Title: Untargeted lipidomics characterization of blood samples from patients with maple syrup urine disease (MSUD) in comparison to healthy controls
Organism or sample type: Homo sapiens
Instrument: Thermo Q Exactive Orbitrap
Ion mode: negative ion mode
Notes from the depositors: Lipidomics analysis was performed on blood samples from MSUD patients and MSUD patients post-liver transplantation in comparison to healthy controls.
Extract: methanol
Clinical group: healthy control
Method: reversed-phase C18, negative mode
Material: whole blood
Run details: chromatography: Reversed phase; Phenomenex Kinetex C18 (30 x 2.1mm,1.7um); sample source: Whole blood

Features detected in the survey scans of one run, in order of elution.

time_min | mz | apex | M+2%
2.77 | 537.452 | 3.0e4 | -
2.79 | 335.296 | 9.3e4 | -
2.79 | 792.484 | 8.0e4 | -
2.79 | 383.353 | 7.7e4 | -
2.79 | 875.533 | 6.3e4 | -
2.79 | 481.247 | 4.4e4 | -
2.79 | 903.555 | 4.3e4 | -
2.79 | 145.086 | 3.2e4 | -
2.79 | 241.144 | 2.9e4 | -
2.80 | 187.097 | 2.9e5 | -
2.80 | 898.582 | 2.6e5 | -
2.80 | 714.476 | 1.7e5 | -
2.80 | 578.383 | 1.5e5 | -
2.80 | 845.574 | 1.3e5 | -
2.80 | 740.488 | 1.2e5 | -
2.80 | 423.385 | 1.1e5 | -
2.80 | 820.967 | 1.1e5 | -
2.80 | 749.546 | 9.3e4 | -
2.80 | 417.340 | 7.7e4 | -
2.80 | 886.581 | 7.4e4 | -
2.80 | 888.598 | 7.2e4 | -
2.80 | 469.246 | 6.7e4 | -
2.80 | 943.612 | 3.5e4 | -
2.80 | 153.091 | 2.8e4 | -
2.81 | 715.494 | 2.6e5 | -
2.81 | 704.488 | 9.5e4 | -
2.81 | 531.442 | 6.1e4 | -
2.81 | 879.563 | 5.1e4 | -
2.81 | 199.097 | 4.5e4 | -
2.81 | 827.628 | 4.2e4 | -
2.81 | 327.254 | 3.4e4 | -
2.82 | 958.600 | 1.4e5 | -
2.82 | 596.490 | 9.2e4 | -
2.82 | 481.302 | 4.9e4 | -
2.82 | 548.372 | 3.7e4 | -
2.82 | 255.246 | 3.5e4 | -
2.82 | 818.555 | 2.7e5 | -
2.82 | 391.316 | 1.7e5 | -
2.82 | 880.571 | 1.1e5 | -
2.82 | 940.482 | 1.0e5 | -
2.82 | 168.988 | 7.7e4 | -
2.82 | 747.531 | 7.7e4 | -
2.82 | 702.472 | 6.9e4 | -
2.82 | 819.960 | 6.6e4 | -
2.82 | 231.087 | 6.6e4 | -
2.82 | 453.395 | 6.0e4 | -
2.82 | 323.296 | 5.2e4 | -
2.82 | 741.491 | 5.0e4 | -
2.84 | 1144.064 | 3.0e5 | -
2.84 | 1127.075 | 2.1e5 | -
2.84 | 694.467 | 1.9e5 | -
2.84 | 635.074 | 1.9e5 | -
2.84 | 465.431 | 7.8e4 | -
2.84 | 171.065 | 6.4e4 | -
2.84 | 287.994 | 4.9e4 | -
2.84 | 633.437 | 4.6e4 | -
2.84 | 255.124 | 2.5e4 | -
2.85 | 852.540 | 2.5e5 | -
2.85 | 1155.070 | 1.3e5 | -
2.85 | 457.247 | 1.1e5 | -
2.85 | 890.613 | 9.7e4 | -
2.85 | 135.044 | 3.1e4 | -
2.86 | 459.348 | 3.1e5 | -
2.86 | 778.503 | 2.4e5 | -
2.86 | 555.463 | 2.0e5 | -
2.86 | 713.477 | 2.0e5 | -
2.86 | 297.047 | 1.7e5 | -
2.86 | 820.571 | 1.1e5 | -
2.86 | 773.548 | 7.3e4 | -
2.86 | 739.494 | 6.3e4 | -
2.86 | 224.027 | 6.0e4 | -
2.86 | 926.615 | 3.8e4 | -
2.86 | 142.019 | 3.5e4 | -
2.87 | 904.682 | 1.7e5 | -
2.87 | 571.437 | 1.6e5 | -
2.87 | 533.457 | 6.5e4 | -
2.87 | 586.532 | 5.9e4 | -
2.87 | 813.548 | 5.8e4 | -
2.87 | 698.477 | 5.7e4 | -
2.87 | 620.453 | 4.5e4 | -
2.87 | 225.025 | 4.0e4 | -
2.87 | 213.076 | 2.8e4 | -
2.87 | 197.118 | 2.7e4 | -
2.87 | 389.283 | 2.5e4 | -
2.89 | 752.488 | 2.7e5 | -
2.89 | 562.388 | 1.9e5 | -
2.89 | 717.509 | 1.3e5 | -
2.89 | 771.539 | 1.1e5 | -
2.89 | 1185.118 | 9.8e4 | -
2.89 | 965.516 | 6.6e4 | -
2.89 | 403.343 | 5.0e4 | -
2.89 | 470.756 | 4.7e4 | -
2.89 | 136.890 | 4.2e4 | -
2.89 | 217.108 | 3.0e4 | -
2.91 | 793.579 | 7.2e4 | -
2.91 | 239.096 | 6.0e4 | -
2.91 | 205.159 | 5.1e4 | -
2.91 | 870.586 | 3.6e4 | -
2.91 | 734.594 | 3.4e4 | -
2.91 | 157.049 | 3.1e4 | -
2.93 | 859.654 | 2.8e5 | -
2.93 | 929.697 | 2.4e5 | -
2.93 | 881.520 | 1.4e5 | -
2.93 | 366.221 | 5.0e4 | -
2.93 | 212.979 | 3.4e4 | -
2.93 | 223.020 | 3.3e4 | -
2.93 | 166.086 | 2.5e4 | -
2.93 | 239.129 | 2.3e4 | -
2.95 | 559.473 | 2.6e5 | -
2.95 | 499.380 | 2.5e5 | -
2.95 | 742.503 | 2.1e5 | -
2.95 | 597.454 | 9.1e4 | -
2.95 | 806.499 | 8.5e4 | -
2.95 | 842.591 | 7.4e4 | -
2.95 | 814.560 | 6.8e4 | -
2.95 | 483.260 | 5.7e4 | -
2.95 | 201.113 | 5.0e4 | -
2.95 | 505.333 | 4.4e4 | -
2.95 | 928.629 | 4.4e4 | -
2.95 | 299.149 | 3.9e4 | -
2.96 | 738.508 | 2.3e5 | -
2.96 | 770.535 | 1.9e5 | -
2.96 | 635.453 | 1.8e5 | -
2.96 | 736.493 | 1.6e5 | -
2.96 | 749.546 | 1.5e5 | -
2.96 | 806.534 | 1.4e5 | -
2.96 | 1000.631 | 1.0e5 | -
2.96 | 820.606 | 1.0e5 | -
2.96 | 255.247 | 3.1e4 | -
2.96 | 243.160 | 3.0e4 | -
2.96 | 155.070 | 2.7e4 | -
2.96 | 341.270 | 2.7e4 | -
2.97 | 683.511 | 1.9e5 | -
2.97 | 363.327 | 1.2e5 | -
2.97 | 927.682 | 1.2e5 | -
2.97 | 1411.867 | 9.1e4 | -
2.97 | 762.506 | 8.6e4 | -
2.97 | 614.359 | 5.0e4 | -
2.97 | 669.450 | 4.9e4 | -
2.97 | 797.554 | 4.5e4 | -
2.97 | 537.489 | 3.9e4 | -
2.97 | 173.081 | 2.8e4 | -
2.98 | 642.487 | 2.7e5 | -
2.98 | 832.510 | 1.3e5 | -
2.98 | 818.592 | 1.3e5 | -
2.98 | 809.555 | 1.2e5 | -
2.98 | 699.477 | 1.1e5 | -
2.98 | 816.577 | 1.0e5 | -
2.98 | 942.606 | 6.0e4 | -
2.98 | 908.603 | 4.5e4 | -
2.98 | 156.980 | 3.5e4 | -
2.98 | 481.426 | 3.3e4 | -
2.99 | 709.528 | 2.3e5 | -
2.99 | 325.311 | 2.0e5 | -
2.99 | 873.670 | 1.6e5 | -
2.99 | 766.503 | 1.0e5 | -
2.99 | 712.498 | 9.9e4 | -
2.99 | 619.435 | 9.4e4 | -
2.99 | 848.602 | 9.1e4 | -
2.99 | 821.519 | 6.5e4 | -
2.99 | 471.262 | 5.3e4 | -
2.99 | 930.645 | 3.3e4 | -
2.99 | 153.091 | 2.8e4 | -
2.99 | 611.452 | 2.8e4 | -
2.99 | 884.603 | 2.7e5 | -
2.99 | 461.364 | 2.6e5 | -
2.99 | 149.008 | 2.0e5 | -
2.99 | 313.079 | 1.9e5 | -
2.99 | 846.586 | 1.8e5 | -
2.99 | 224.027 | 1.4e5 | -
2.99 | 882.586 | 1.3e5 | -
2.99 | 240.058 | 1.3e5 | -
2.99 | 745.501 | 1.1e5 | -
2.99 | 225.025 | 1.0e5 | -
2.99 | 241.056 | 9.6e4 | -
2.99 | 803.198 | 9.6e4 | -
2.99 | 1409.852 | 8.5e4 | -
2.99 | 830.496 | 7.6e4 | -
3.01 | 716.524 | 2.7e5 | -
3.01 | 1123.080 | 1.9e5 | -
3.01 | 519.390 | 1.4e5 | 48
3.01 | 297.047 | 1.2e5 | -
3.01 | 642.457 | 8.9e4 | -
3.01 | 681.495 | 8.4e4 | -
3.01 | 807.537 | 7.3e4 | -
3.01 | 792.518 | 7.0e4 | -
3.01 | 1126.055 | 6.8e4 | -
3.01 | 583.495 | 5.7e4 | -
3.01 | 351.327 | 5.2e4 | -
3.01 | 861.667 | 4.8e4 | -
3.01 | 727.512 | 4.3e4 | -
3.02 | 871.535 | 3.0e5 | -
3.02 | 810.565 | 3.0e5 | -
3.02 | 859.652 | 2.3e5 | -
3.02 | 712.567 | 2.2e5 | 34
3.02 | 768.519 | 2.0e5 | -
3.02 | 886.617 | 1.7e5 | -
3.02 | 772.514 | 1.2e5 | -
3.02 | 507.478 | 8.3e4 | -
3.02 | 676.589 | 7.4e4 | -
3.02 | 722.595 | 6.8e4 | -
3.02 | 799.570 | 4.5e4 | -
3.02 | 801.581 | 3.3e4 | -
3.03 | 736.517 | 2.9e5 | -
3.03 | 714.508 | 2.6e5 | -
3.03 | 561.489 | 1.6e5 | -
3.03 | 752.488 | 1.6e5 | -
3.03 | 765.528 | 1.5e5 | -
3.03 | 611.470 | 1.3e5 | -
3.03 | 871.654 | 1.2e5 | -
3.03 | 844.608 | 4.1e4 | -
3.05 | 745.551 | 3.0e5 | -
3.05 | 449.295 | 2.4e5 | -
3.05 | 841.570 | 2.3e5 | -
3.05 | 776.524 | 8.9e4 | -
3.05 | 741.529 | 7.7e4 | -
3.05 | 795.587 | 6.2e4 | -
3.05 | 787.568 | 5.0e4 | -
3.05 | 813.584 | 4.7e4 | -
3.05 | 625.469 | 4.6e4 | -
3.05 | 473.218 | 3.8e4 | -
3.05 | 737.569 | 2.2e5 | -
3.05 | 721.479 | 2.2e5 | -
3.05 | 710.549 | 5.7e4 | -
3.05 | 873.548 | 5.1e4 | -
3.07 | 864.563 | 1.5e5 | -
3.07 | 659.468 | 1.5e5 | -
3.07 | 652.492 | 9.6e4 | -
3.09 | 770.533 | 2.9e5 | -
3.09 | 926.470 | 1.4e5 | 68
3.09 | 849.548 | 1.3e5 | -
3.09 | 679.472 | 1.2e5 | -
3.09 | 445.369 | 1.1e5 | -
3.09 | 711.544 | 1.0e5 | -
3.09 | 993.724 | 1.0e5 | -
3.09 | 327.218 | 5.0e4 | -
3.09 | 211.133 | 4.9e4 | -
3.09 | 353.200 | 3.7e4 | -
3.09 | 150.001 | 3.3e4 | -
3.10 | 808.550 | 2.1e5 | -
3.10 | 798.955 | 1.7e5 | -
3.10 | 681.486 | 1.5e5 | -
3.10 | 240.058 | 1.4e5 | -
3.10 | 805.608 | 1.3e5 | -
3.10 | 685.482 | 1.1e5 | -
3.10 | 764.641 | 9.4e4 | -
3.10 | 535.358 | 8.1e4 | -
3.10 | 727.552 | 7.6e4 | -
3.10 | 536.406 | 7.4e4 | -
3.10 | 536.381 | 6.6e4 | -
3.10 | 991.709 | 6.3e4 | -
3.11 | 800.545 | 1.8e5 | -
3.11 | 686.479 | 1.7e5 | -
3.11 | 899.564 | 1.3e5 | -
3.11 | 850.559 | 1.2e5 | -
3.11 | 639.485 | 1.1e5 | -
3.11 | 913.701 | 1.1e5 | -
3.11 | 241.056 | 1.0e5 | -
3.11 | 803.594 | 8.4e4 | -
3.12 | 665.501 | 1.2e5 | -
3.12 | 391.358 | 1.2e5 | -
3.13 | 904.597 | 9.0e4 | -
3.13 | 754.538 | 8.9e4 | -
3.13 | 805.563 | 6.3e4 | -
3.13 | 949.698 | 4.2e4 | -
3.15 | 1469.113 | 1.3e5 | -
3.15 | 959.523 | 1.0e5 | -
3.15 | 305.023 | 9.9e4 | -
3.15 | 851.565 | 8.6e4 | -
3.15 | 223.019 | 5.5e4 | -
3.15 | 469.029 | 4.8e4 | -
3.17 | 687.499 | 2.9e5 | -
3.17 | 353.342 | 2.6e5 | -
3.17 | 1495.133 | 2.5e5 | -
3.17 | 822.570 | 2.2e5 | -
3.17 | 515.389 | 1.9e5 | -
3.19 | 786.565 | 3.0e5 | -
3.19 | 695.548 | 2.8e5 | -
3.19 | 657.486 | 2.6e5 | -
3.19 | 467.410 | 2.6e5 | -
3.19 | 852.575 | 2.6e5 | -
3.19 | 760.549 | 2.5e5 | -
3.19 | 669.530 | 2.5e5 | -
3.19 | 733.521 | 2.2e5 | -
3.19 | 203.022 | 1.8e5 | -
3.21 | 718.600 | 2.9e5 | -
3.21 | 975.713 | 2.8e5 | -
3.21 | 1003.747 | 2.3e5 | -
3.21 | 693.531 | 2.2e5 | -
3.21 | 158.938 | 1.6e5 | -
3.21 | 978.688 | 1.6e5 | -
3.21 | 293.179 | 1.5e5 | -
3.21 | 309.174 | 1.5e5 | -
3.21 | 273.098 | 1.2e5 | -
3.21 | 173.044 | 9.9e4 | -
3.21 | 159.974 | 9.4e4 | -
3.23 | 723.588 | 2.7e5 | -
3.23 | 393.374 | 2.2e5 | -
3.23 | 309.207 | 2.2e5 | -
3.23 | 533.352 | 2.1e5 | -
3.23 | 980.701 | 1.9e5 | -
3.23 | 696.573 | 1.4e5 | -
3.23 | 1001.731 | 1.2e5 | -
3.23 | 595.375 | 8.0e4 | -
3.25 | 672.496 | 2.2e5 | -
3.25 | 481.426 | 2.0e5 | -
3.25 | 149.008 | 1.7e5 | -
3.28 | 726.579 | 1.9e5 | -
3.28 | 838.595 | 1.4e5 | -
3.28 | 681.531 | 1.3e5 | -
3.28 | 387.026 | 8.6e4 | -
3.30 | 686.514 | 1.5e5 | -
3.30 | 1447.119 | 9.3e4 | -
3.31 | 827.993 | 2.7e5 | -
3.31 | 1486.077 | 2.5e5 | -
3.31 | 847.582 | 2.1e5 | -
3.31 | 704.523 | 1.9e5 | -
3.33 | 829.649 | 2.8e5 | -
3.33 | 878.627 | 1.7e5 | -
3.33 | 629.479 | 1.5e5 | -
3.33 | 673.505 | 1.4e5 | -
3.33 | 461.349 | 1.1e5 | -
3.33 | 255.196 | 6.0e4 | -
3.35 | 780.554 | 1.7e5 | -
3.35 | 964.708 | 1.4e5 | -
3.35 | 509.362 | 1.4e5 | -
3.35 | 536.381 | 7.2e4 | -
3.37 | 928.627 | 2.7e5 | -
3.37 | 880.644 | 2.5e5 | -
3.37 | 873.010 | 2.5e5 | -
3.37 | 297.047 | 1.2e5 | -
3.37 | 729.598 | 1.2e5 | -
3.39 | 297.243 | 3.0e5 | -
3.39 | 861.672 | 1.9e5 | -
3.39 | 409.405 | 1.1e5 | -
3.41 | 698.441 | 3.1e5 | -
3.41 | 882.659 | 2.4e5 | -
3.41 | 740.556 | 1.2e5 | -
3.41 | 962.693 | 1.1e5 | -
3.41 | 965.713 | 8.7e4 | -
3.43 | 933.705 | 2.1e5 | -
3.43 | 726.580 | 1.9e5 | -
3.43 | 693.547 | 1.8e5 | -
3.43 | 823.632 | 1.7e5 | -
3.43 | 977.730 | 1.7e5 | -
3.43 | 1003.747 | 1.6e5 | -
3.43 | 613.505 | 1.4e5 | -
3.43 | 957.706 | 1.2e5 | -
3.45 | 927.680 | 2.4e5 | -
3.45 | 742.572 | 2.1e5 | -
3.45 | 837.646 | 2.0e5 | -
3.45 | 985.735 | 1.8e5 | -
3.45 | 798.601 | 1.6e5 | -
3.47 | 941.696 | 2.4e5 | -
3.47 | 917.707 | 2.4e5 | -
3.50 | 758.603 | 2.9e5 | -
3.52 | 987.751 | 3.0e5 | -
3.52 | 903.720 | 3.0e5 | -
3.52 | 725.575 | 2.2e5 | -
3.52 | 1069.926 | 1.4e5 | -
3.52 | 928.701 | 1.3e5 | -
3.52 | 1016.724 | 9.4e4 | -
3.52 | 1014.778 | 8.9e4 | -
3.52 | 1097.956 | 8.5e4 | -
3.54 | 912.707 | 2.2e5 | -
3.54 | 728.595 | 2.0e5 | -
3.54 | 1125.864 | 1.7e5 | -
3.54 | 1139.877 | 1.3e5 | -
3.54 | 1016.797 | 1.2e5 | -
3.54 | 922.699 | 1.2e5 | -
3.54 | 365.164 | 9.9e4 | -
3.54 | 1013.766 | 8.6e4 | -
3.54 | 425.186 | 7.8e4 | -
3.54 | 1154.898 | 7.7e4 | -
3.56 | 954.753 | 2.9e5 | -
3.56 | 605.446 | 2.9e5 | -
3.56 | 980.768 | 2.7e5 | -
3.56 | 902.854 | 2.7e5 | -
3.56 | 863.678 | 2.5e5 | 38
3.56 | 788.638 | 2.2e5 | -
3.56 | 715.544 | 2.2e5 | -
3.56 | 1449.977 | 2.2e5 | -
3.56 | 765.603 | 2.0e5 | -
3.56 | 760.608 | 2.0e5 | -
3.56 | 1005.765 | 1.7e5 | -
3.56 | 930.886 | 1.7e5 | -
3.56 | 750.661 | 1.5e5 | -
3.56 | 918.710 | 1.5e5 | -
3.56 | 834.639 | 1.3e5 | -
3.56 | 991.780 | 1.3e5 | -
3.56 | 638.610 | 1.2e5 | -
3.56 | 737.471 | 1.2e5 | -
3.57 | 969.738 | 1.7e5 | -
3.57 | 938.721 | 1.6e5 | -
3.57 | 812.652 | 1.5e5 | -
3.57 | 836.653 | 1.2e5 | -
3.57 | 1451.991 | 1.1e5 | -
3.59 | 950.727 | 3.1e5 | -
3.59 | 727.621 | 3.0e5 | -
3.59 | 827.702 | 2.3e5 | -
